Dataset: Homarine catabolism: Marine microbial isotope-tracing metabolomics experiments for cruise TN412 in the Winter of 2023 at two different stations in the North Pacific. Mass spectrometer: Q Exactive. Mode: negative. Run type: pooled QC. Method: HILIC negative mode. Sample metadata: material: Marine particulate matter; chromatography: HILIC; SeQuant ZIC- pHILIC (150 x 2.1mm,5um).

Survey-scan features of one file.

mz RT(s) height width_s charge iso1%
237.089 319 7.1e4 43 - -
176.082 319 7.0e4 23 - -
134.059 319 6.2e4 39 - -
96.044 319 5.4e4 9 - -
138.019 319 4.2e4 63 - -
74.990 320 5.4e4 13 - -
93.000 321 2.9e5 13 - -
95.979 321 1.5e5 50 - -
80.916 321 4.5e4 15 - -
207.066 322 7.6e4 22 - -
199.170 322 4.8e4 61 - -
157.051 323 4.2e5 67 - -
95.024 323 4.2e5 20 - -
65.997 323 3.7e5 31 - -
108.056 323 3.0e5 11 - -
162.066 323 2.8e5 33 - -
135.067 323 2.8e5 18 - -
134.071 323 2.6e5 11 - -
177.078 323 2.6e5 33 - -
149.046 323 2.4e5 19 - -
69.008 323 2.4e5 10 - -
172.062 323 2.3e5 28 - -
121.040 323 2.2e5 21 - -
161.046 323 2.2e5 6 - -
148.062 323 2.0e5 4 - -
162.078 323 2.0e5 12 - -
202.073 323 2.0e5 6 - -
94.004 323 1.7e5 6 - -
125.035 323 1.7e5 6 - -
158.046 323 1.5e5 6 - -
160.062 323 1.5e5 6 - -
184.062 323 1.5e5 13 - -
94.040 323 1.4e5 4 - -
200.094 323 1.4e5 14 - -
104.024 323 1.4e5 7 - -
225.089 323 1.3e5 18 - -
146.035 323 1.3e5 14 - -
123.067 323 1.2e5 27 - -
135.030 323 1.2e5 7 - -
151.062 323 1.2e5 6 - -
113.035 323 1.2e5 13 - -
204.089 323 1.1e5 8 - -
117.020 323 1.1e5 16 - -
120.019 323 1.0e5 19 - -
112.040 323 9.9e4 7 - -
176.057 323 9.4e4 8 - -
201.078 323 9.3e4 9 - -
127.050 323 9.1e4 23 - -
149.082 323 8.7e4 14 - -
137.046 323 8.3e4 9 - -
143.035 323 8.2e4 13 - -
123.019 323 8.0e4 17 - -
138.030 323 7.3e4 26 - -
200.057 323 7.2e4 16 - -
239.105 323 6.9e4 13 - -
159.030 323 6.4e4 18 - -
178.073 323 6.4e4 8 - -
119.048 323 6.3e4 9 - -
99.055 323 6.1e4 16 - -
151.050 323 6.0e4 25 - -
179.057 323 6.0e4 11 - -
119.043 323 5.7e4 11 - -
180.077 323 5.4e4 9 - -
191.057 323 5.3e4 12 - -
229.084 323 5.2e4 12 - -
100.003 323 5.0e4 30 - -
72.992 323 4.2e4 16 - -
170.047 323 4.2e4 20 - -
96.969 323 4.1e4 15 - -
165.041 323 3.9e4 13 - -
97.003 323 3.7e4 7 - -
125.071 324 5.7e4 13 - -
155.035 324 5.5e4 18 - -
150.066 325 4.0e5 66 - -
96.056 325 2.7e5 66 - -
86.024 325 2.6e5 74 - -
173.083 325 2.5e5 21 - -
144.056 325 2.2e5 74 - -
84.044 325 1.2e5 9 - -
156.056 325 1.0e5 11 - -
122.071 325 9.5e4 20 - -
76.003 325 6.4e4 24 - -
108.044 325 4.0e4 17 - -
61.037 326 5.0e4 7 - -
115.050 327 4.0e4 30 - -
212.017 328 4.4e4 35 - -
117.045 329 6.1e4 60 - -
119.060 330 1.4e5 28 - -
100.039 330 8.4e4 14 - -
77.968 330 4.1e4 6 - -
115.075 331 1.4e5 23 - -
147.030 331 8.9e4 31 - -
115.029 331 6.9e4 16 - -
196.062 331 6.6e4 16 - -
184.007 332 4.7e4 14 - -
171.138 333 6.5e4 30 - -
212.236 334 5.5e4 5 - -
121.059 334 4.7e4 6 - -
61.027 335 7.0e4 18 - -
238.127 335 4.2e4 5 - -
116.024 336 1.8e5 63 - -
108.039 336 9.8e4 43 - -
150.030 336 7.8e4 30 - -
138.030 336 7.4e4 8 - -
62.984 337 2.0e5 15 - -
211.912 337 7.4e4 7 - -
313.910 337 7.4e4 21 - -
211.073 337 7.1e4 17 - -
337.907 337 6.7e4 17 - -
273.917 337 4.8e4 21 - -
140.977 337 3.9e4 34 - -
74.024 338 1.1e5 51 - -
61.036 338 7.2e4 26 - -
114.935 338 7.0e4 19 - -
61.002 339 2.3e5 4 - -
61.978 340 1.1e5 12 - -
292.923 340 5.9e4 8 - -
133.040 341 1.4e5 10 - -
216.089 341 1.0e5 24 - -
207.945 341 9.3e4 16 - -
142.040 341 8.7e4 44 - -
131.060 341 5.1e4 7 - -
61.027 342 9.0e4 27 - -
129.091 342 5.8e4 10 - -
96.044 342 4.3e4 21 - -
90.009 343 3.6e5 34 - -
61.017 343 3.1e5 6 - -
93.008 343 2.5e5 20 - -
89.013 343 1.9e5 25 - -
187.062 343 1.6e5 7 - -
160.051 343 1.5e5 11 - -
173.046 343 1.3e5 12 - -
213.089 343 1.2e5 7 - -
61.998 343 1.1e5 133 - -
188.057 343 9.5e4 11 - -
143.035 343 6.2e4 10 - -
210.078 345 1.1e5 10 - -
148.112 345 5.4e4 27 - -
172.070 345 3.6e4 8 - -
76.987 345 2.4e5 4 - -
99.019 345 1.8e5 22 - -
196.062 345 7.7e4 12 - -
155.035 345 7.5e4 22 - -
134.059 345 6.5e4 16 - -
230.105 345 5.2e4 13 - -
137.071 345 5.1e4 27 - -
73.016 345 4.9e4 7 - -
151.050 345 4.5e4 8 - -
83.043 345 3.7e4 18 - -
100.984 346 4.0e5 9 - -
95.979 346 1.8e5 30 - -
114.935 346 5.4e4 10 - -
126.904 346 4.3e4 24 - -
184.007 346 4.3e4 7 - -
61.036 347 7.4e4 16 - -
145.983 347 4.9e4 40 - -
212.132 347 4.3e4 15 - -
85.040 348 4.4e4 6 - -
115.029 351 6.7e4 37 - -
176.082 351 6.1e4 20 - -
146.071 352 2.4e5 28 - -
185.083 352 1.0e5 11 - -
131.043 352 3.9e4 10 - -
400.868 353 1.7e5 19 - -
122.966 354 3.9e5 68 - -
158.072 355 8.7e4 11 - -
440.861 355 6.6e4 13 - -
230.105 355 4.5e4 13 - -
228.932 356 3.0e5 37 - -
61.002 356 1.7e5 5 - -
159.030 356 4.4e4 15 - -
337.906 356 4.2e4 11 - -
107.024 356 3.6e5 8 - -
97.040 356 3.0e5 7 - -
138.066 356 2.9e5 22 - -
175.062 356 2.7e5 57 - -
108.019 356 2.5e5 7 - -
98.024 356 2.3e5 5 - -
84.019 356 1.7e5 6 - -
190.073 356 1.7e5 27 - -
125.035 356 1.5e5 10 - -
98.035 356 1.4e5 6 - -
113.035 356 1.4e5 6 - -
179.057 356 1.3e5 6 - -
112.050 356 1.2e5 5 - -
104.024 356 1.2e5 12 - -
139.050 356 1.2e5 4 - -
96.008 356 1.1e5 5 - -
94.040 356 1.1e5 9 - -
140.046 356 1.0e5 6 - -
152.046 356 1.0e5 13 - -
178.061 356 1.0e5 6 - -
137.046 356 9.9e4 6 - -
94.003 356 9.5e4 5 - -
204.088 356 9.4e4 7 - -
127.050 356 8.7e4 5 - -
178.073 356 8.6e4 5 - -
187.073 356 7.9e4 9 - -
199.073 356 7.7e4 25 - -
149.082 356 7.3e4 12 - -
138.030 356 7.3e4 10 - -
84.027 356 7.1e4 11 - -
239.105 356 7.1e4 16 - -
150.030 356 7.0e4 17 - -
146.054 356 7.0e4 12 - -
110.071 356 7.0e4 11 - -
125.071 356 6.8e4 5 - -
169.051 356 6.4e4 17 - -
123.019 356 6.3e4 24 - -
143.035 356 6.3e4 13 - -
176.057 356 6.1e4 10 - -
228.089 356 6.1e4 12 - -
115.050 356 6.0e4 8 - -
243.100 356 5.9e4 11 - -
119.035 356 5.6e4 19 - -
147.056 356 5.4e4 44 - -
180.077 356 5.1e4 9 - -
119.048 356 5.0e4 13 - -
200.057 356 5.0e4 11 - -
241.084 356 5.0e4 14 - -
191.057 356 4.8e4 15 - -
72.992 356 4.8e4 12 - -
108.044 356 4.7e4 8 - -
99.055 356 4.6e4 16 - -
224.094 356 4.6e4 10 - -
205.072 356 4.4e4 11 - -
164.065 356 4.4e4 5 - -
255.100 356 4.4e4 20 - -
116.034 356 4.3e4 6 - -
312.012 356 4.3e4 17 - -
197.083 356 4.0e4 10 - -
172.070 356 4.0e4 8 - -
193.073 356 3.9e4 11 - -
199.062 356 3.8e4 10 - -
135.944 357 1.4e5 14 - -
164.082 357 7.4e4 23 - -
473.283 357 5.7e4 48 - -
87.008 357 3.9e4 26 - -
111.055 358 3.7e5 36 - -
334.896 358 1.4e5 22 - -
76.003 358 6.3e4 12 - -
227.105 358 5.7e4 9 - -
211.073 358 5.6e4 15 - -
176.046 358 4.3e4 11 - -
212.877 358 4.0e4 17 - -
272.019 359 4.3e4 17 - -
152.038 360 6.9e4 19 - -
61.017 361 4.0e5 6 - -
294.904 361 1.7e5 24 - -
212.236 362 4.4e4 14 - -
61.005 366 5.4e4 10 - -
117.928 366 3.8e4 28 - -
61.002 367 1.2e5 5 - -
135.944 368 1.4e5 97 - -
96.984 368 3.7e4 4 - -
337.906 369 4.0e4 7 - -
227.105 370 4.3e4 18 - -
107.043 371 4.2e5 18 - -
136.051 371 3.8e5 10 - -
82.029 371 3.5e5 22 - -
118.040 371 3.0e5 34 - -
91.039 371 1.8e5 15 - -
108.019 371 1.7e5 14 - -
99.019 371 1.6e5 4 - -
61.115 371 1.6e5 71 - -
198.078 371 1.5e5 5 - -
149.046 371 1.4e5 7 - -
119.060 371 1.2e5 18 - -
107.037 371 9.5e4 15 - -
164.046 371 6.7e4 6 - -
119.048 371 6.3e4 4 - -
76.003 371 6.1e4 6 - -
147.030 371 6.0e4 15 - -
96.008 371 6.0e4 7 - -
119.035 371 5.7e4 9 - -
191.057 371 5.3e4 11 - -
176.093 371 5.2e4 5 - -
184.007 371 3.9e4 17 - -
100.984 372 3.9e5 19 - -
72.992 372 5.4e4 27 - -
211.073 372 5.0e4 15 - -
230.105 372 3.8e4 17 - -
227.202 372 3.7e4 12 - -
61.027 373 7.5e4 24 - -
77.968 373 4.4e4 65 - -
330.010 373 3.8e4 17 - -
114.935 374 5.8e4 23 - -
184.967 374 4.1e4 9 - -
61.036 375 6.8e4 15 - -
169.051 375 4.7e4 18 - -
122.054 377 4.1e4 13 - -
137.071 377 4.0e4 11 - -
110.024 377 3.9e4 7 - -
95.024 377 2.8e5 14 - -
61.001 377 1.9e5 6 - -
138.066 377 1.9e5 14 - -
174.078 377 9.7e4 9 - -
179.057 377 5.7e4 13 - -
94.003 377 5.5e4 13 - -
112.050 377 5.4e4 15 - -
178.062 377 4.7e4 11 - -
176.057 377 4.6e4 21 - -
176.093 377 4.0e4 9 - -
143.035 377 3.9e4 13 - -
126.030 377 3.8e4 16 - -
93.017 377 3.7e4 22 - -
144.060 378 2.0e5 17 - -
137.046 378 5.7e4 14 - -
85.040 378 4.5e4 18 - -
150.030 378 4.4e4 12 - -
115.050 378 3.9e4 16 - -
97.003 378 3.7e4 11 - -
229.084 379 3.9e4 11 - -
89.013 380 1.1e5 17 - -
84.027 380 5.0e4 21 - -
100.984 381 3.3e5 4 - -
76.987 381 2.1e5 6 - -
136.039 381 1.3e5 24 - -
172.007 381 5.8e4 21 - -
143.057 381 5.7e4 15 - -
127.050 381 5.2e4 21 - -
146.054 381 4.4e4 19 - -
290.018 382 4.2e4 24 - -
99.067 383 6.9e4 13 - -
146.024 383 4.6e4 7 - -
137.046 384 3.8e4 7 - -
100.984 386 3.4e5 11 - -
61.027 386 6.4e4 11 - -
61.037 386 5.0e4 5 - -
224.045 386 4.2e4 25 - -
108.044 386 3.9e4 8 - -
119.035 386 3.7e4 7 - -
157.015 387 2.7e5 23 - -
61.002 387 2.0e5 5 - -
212.235 387 7.5e4 21 - -
112.998 387 6.2e4 20 - -
114.935 387 6.1e4 20 - -
199.170 387 4.8e4 68 - -
157.011 387 4.6e4 14 - -
210.059 387 1.5e5 15 - -
68.024 387 6.6e4 11 - -
138.019 387 5.0e4 49 - -
128.009 387 3.9e4 4 - -
164.071 388 2.2e5 18 - -
243.062 388 4.8e4 20 - -
78.966 388 4.4e4 14 - -
306.058 389 4.3e4 23 - -
283.630 389 4.1e4 48 - -
111.019 390 2.9e5 25 - -
226.054 390 1.1e5 27 - -
212.017 391 6.0e4 93 - -
283.638 391 4.8e4 211 - -
95.979 393 1.8e5 52 - -
214.081 393 1.6e5 140 - -
61.027 393 6.4e4 18 - -
207.066 393 4.7e4 26 - -
61.036 394 7.9e4 13 - -
239.140 394 6.1e4 68 - -
141.030 394 4.7e4 12 - -
141.000 395 1.0e5 43 - -
135.970 395 7.5e4 35 - -
238.128 395 4.6e4 83 - -
90.009 396 4.2e5 4 - -
147.067 396 4.2e5 4 - -
150.066 396 3.6e5 4 - -
171.067 396 3.5e5 5 - -
135.067 396 3.4e5 4 - -
186.078 396 3.2e5 4 - -
124.051 396 2.9e5 5 - -
177.078 396 2.6e5 4 - -
162.066 396 2.5e5 4 - -
133.040 396 2.3e5 5 - -
96.056 396 2.2e5 4 - -
108.056 396 2.1e5 5 - -
161.046 396 2.1e5 6 - -
119.024 396 2.0e5 5 - -
146.071 396 1.9e5 4 - -
93.008 396 1.8e5 5 - -
160.051 396 1.8e5 5 - -
172.062 396 1.8e5 4 - -
108.019 396 1.8e5 5 - -
200.094 396 1.8e5 5 - -
174.078 396 1.8e5 3 - -
161.083 396 1.6e5 5 - -
202.073 396 1.6e5 5 - -
173.083 396 1.6e5 5 - -
198.078 396 1.3e5 5 - -
116.024 396 1.3e5 5 - -
173.046 396 1.2e5 7 - -
158.046 396 1.2e5 4 - -
160.062 396 1.2e5 3 - -
165.078 396 1.2e5 6 - -
225.089 396 1.2e5 4 - -
191.093 396 1.0e5 5 - -
125.035 396 1.0e5 6 - -
95.060 396 8.5e4 5 - -
184.062 396 7.6e4 4 - -
93.019 396 7.2e4 7 - -
127.050 396 6.6e4 4 - -
184.007 396 6.2e4 24 - -
